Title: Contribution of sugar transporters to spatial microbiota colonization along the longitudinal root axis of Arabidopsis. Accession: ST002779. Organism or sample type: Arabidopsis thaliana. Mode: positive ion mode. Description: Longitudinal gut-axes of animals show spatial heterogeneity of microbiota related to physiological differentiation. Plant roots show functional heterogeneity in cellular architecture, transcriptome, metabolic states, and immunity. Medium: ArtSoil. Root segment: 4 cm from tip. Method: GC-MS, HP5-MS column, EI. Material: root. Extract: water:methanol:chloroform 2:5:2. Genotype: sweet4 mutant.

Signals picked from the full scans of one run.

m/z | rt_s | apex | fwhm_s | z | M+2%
189.0 | 901 | 2.5e3 | 4 | - | -
204.0 | 902 | 6.7e3 | 2 | - | -
374.1 | 904 | 1.2e4 | 2 | 1 | 18
188.0 | 904 | 2.1e3 | 4 | - | -
160.0 | 905 | 2.8e3 | 2 | - | -
319.1 | 905 | 2.5e3 | 2 | - | -
333.1 | 905 | 9.4e3 | 2 | - | -
117.0 | 905 | 6.9e3 | 3 | - | -
334.1 | 905 | 4.0e3 | 2 | 1 | 10
205.1 | 906 | 8.4e3 | 2 | 1 | -
259.1 | 906 | 2.2e3 | 2 | - | -
345.1 | 906 | 2.1e3 | 2 | - | -
331.1 | 906 | 2.1e3 | 3 | - | -
359.1 | 906 | 2.8e3 | 2 | - | -
232.1 | 906 | 2.6e3 | 2 | 1 | -
207.0 | 908 | 1.6e4 | 3 | 1 | 13
341.0 | 908 | 1.6e4 | 2 | 1 | 28
415.0 | 908 | 9.1e3 | 2 | 1 | 28
505.1 | 908 | 7.8e3 | 2 | 1 | 15
431.1 | 908 | 6.6e3 | 2 | 1 | 13
295.1 | 908 | 5.6e3 | 2 | 1 | 22
267.0 | 908 | 4.8e3 | 2 | - | -
326.9 | 908 | 4.8e3 | 2 | 1 | 29
401.0 | 908 | 3.5e3 | 2 | 1 | -
325.0 | 908 | 3.4e3 | 2 | 1 | -
475.0 | 908 | 2.7e3 | 2 | - | -
399.0 | 908 | 2.6e3 | 2 | - | -
265.0 | 908 | 2.6e3 | 2 | - | -
461.0 | 908 | 4.7e3 | 2 | 1 | -
193.0 | 908 | 1.8e3 | 3 | - | -
459.0 | 908 | 2.3e3 | 2 | - | -
217.1 | 910 | 1.0e4 | 3 | - | -
361.1 | 910 | 3.4e3 | 2 | 1 | 14
319.1 | 911 | 1.8e3 | 3 | - | -
331.1 | 915 | 3.2e3 | 3 | - | -
227.1 | 917 | 7.8e3 | 2 | 1 | -
353.1 | 917 | 3.1e3 | 2 | 1 | -
246.1 | 917 | 2.4e3 | 2 | - | -
333.1 | 919 | 4.8e3 | 3 | 1 | 22
292.1 | 919 | 4.1e3 | 3 | - | -
320.1 | 920 | 2.0e3 | 2 | - | -
331.1 | 920 | 1.8e3 | 3 | - | -
129.0 | 920 | 1.3e4 | 2 | - | -
189.0 | 920 | 1.3e4 | 2 | - | -
103.0 | 920 | 1.1e4 | 3 | 1 | -
133.0 | 920 | 9.7e3 | 2 | - | -
117.0 | 920 | 8.1e3 | 3 | - | -
305.1 | 920 | 8.0e3 | 2 | - | -
319.1 | 920 | 5.3e3 | 3 | - | -
361.2 | 920 | 5.2e3 | 2 | 1 | 17
243.1 | 920 | 4.4e3 | 2 | - | -
435.2 | 920 | 3.9e3 | 2 | 1 | 25
169.0 | 920 | 3.7e3 | 2 | - | -
157.0 | 920 | 3.7e3 | 2 | - | -
306.1 | 920 | 3.4e3 | 1 | - | -
271.0 | 920 | 2.4e3 | 2 | - | -
317.1 | 920 | 2.3e3 | 2 | - | -
332.1 | 920 | 2.3e3 | 2 | - | -
145.0 | 920 | 2.3e3 | 3 | - | -
203.1 | 920 | 5.7e3 | 2 | - | -
231.1 | 920 | 5.7e3 | 2 | - | -
190.1 | 920 | 4.3e3 | 2 | - | -
291.1 | 920 | 3.9e3 | 2 | - | -
345.1 | 920 | 3.6e3 | 2 | 1 | -
143.0 | 920 | 3.5e3 | 2 | - | -
233.1 | 920 | 2.8e3 | 2 | - | -
89.0 | 920 | 2.5e3 | 2 | - | -
229.0 | 920 | 1.9e3 | 3 | - | -
244.0 | 920 | 1.8e3 | 2 | - | -
174.1 | 920 | 4.8e3 | 2 | - | -
221.0 | 920 | 4.0e3 | 2 | - | -
113.0 | 921 | 2.3e3 | 3 | - | -
373.1 | 921 | 1.8e3 | 2 | 1 | 25
313.1 | 922 | 1.8e3 | 2 | - | -
282.1 | 922 | 3.0e3 | 2 | 1 | 17
267.1 | 923 | 5.3e3 | 2 | 1 | 17
165.0 | 923 | 2.0e3 | 2 | - | -
180.0 | 923 | 1.8e3 | 2 | - | -
157.0 | 923 | 3.5e3 | 2 | - | -
291.1 | 923 | 5.4e3 | 2 | - | -
201.0 | 923 | 3.3e3 | 2 | - | -
159.0 | 923 | 1.9e3 | 2 | - | -
247.1 | 924 | 2.9e3 | 2 | 1 | -
293.2 | 926 | 9.2e3 | 2 | 1 | 9
311.2 | 927 | 2.3e3 | 2 | - | -
211.0 | 928 | 3.9e3 | 2 | 1 | -
243.0 | 928 | 2.7e3 | 2 | - | -
340.0 | 928 | 1.8e3 | 2 | - | -
447.2 | 929 | 2.8e3 | 2 | 1 | 23
327.1 | 930 | 2.7e3 | 2 | 1 | -
135.0 | 930 | 4.1e3 | 3 | - | -
411.2 | 930 | 3.4e3 | 2 | 1 | 15
197.0 | 930 | 2.5e3 | 2 | 1 | -
480.1 | 930 | 2.2e3 | 2 | 1 | -
479.1 | 930 | 1.9e3 | 2 | - | -
174.0 | 930 | 2.8e3 | 2 | - | -
230.1 | 931 | 3.4e3 | 2 | - | -
116.0 | 932 | 7.2e3 | 2 | - | -
161.0 | 932 | 4.1e3 | 2 | - | -
117.0 | 932 | 1.6e4 | 3 | 1 | -
